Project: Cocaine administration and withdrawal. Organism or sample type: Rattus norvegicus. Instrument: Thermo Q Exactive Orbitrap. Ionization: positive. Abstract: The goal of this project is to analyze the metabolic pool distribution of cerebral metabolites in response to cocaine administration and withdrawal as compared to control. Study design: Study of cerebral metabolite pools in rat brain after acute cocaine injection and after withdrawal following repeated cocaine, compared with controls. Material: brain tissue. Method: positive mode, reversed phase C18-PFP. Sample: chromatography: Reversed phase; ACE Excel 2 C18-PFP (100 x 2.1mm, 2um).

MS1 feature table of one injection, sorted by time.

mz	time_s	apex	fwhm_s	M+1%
657.6	208	7.4e4	3	-
447.0	208	6.9e4	4	-
729.3	208	6.7e4	3	-
425.2	208	6.3e4	3	42
790.9	208	6.0e4	3	-
741.7	208	6.0e4	2	-
758.5	208	4.7e4	4	-
731.8	208	4.6e4	3	-
842.7	208	4.2e4	3	-
479.1	208	3.9e4	4	-
727.1	208	3.9e4	3	-
689.3	208	3.8e4	2	-
317.1	208	3.4e4	4	-
812.6	208	3.3e4	4	-
816.8	208	3.2e4	2	-
437.9	208	3.0e4	2	44
691.0	208	2.9e4	5	-
448.9	208	1.4e5	3	-
133.2	208	7.9e4	4	-
759.4	208	5.2e4	5	30
379.8	208	4.8e4	3	-
632.6	208	4.5e4	2	-
316.0	208	4.2e4	4	-
748.5	208	4.0e4	4	-
819.0	208	3.8e4	2	-
817.9	208	3.6e4	2	-
416.3	208	3.5e4	3	-
427.2	208	3.3e4	3	-
850.6	208	3.3e4	5	-
611.8	208	3.1e4	2	-
240.2	208	2.9e4	3	-
753.0	208	2.9e4	3	-
134.2	208	1.3e5	3	-
579.0	208	1.3e5	2	-
202.1	208	1.1e5	4	-
376.3	208	1.0e5	2	-
330.9	208	1.0e5	2	35
603.9	208	1.0e5	2	-
152.2	208	8.7e4	7	-
449.8	208	7.5e4	2	44
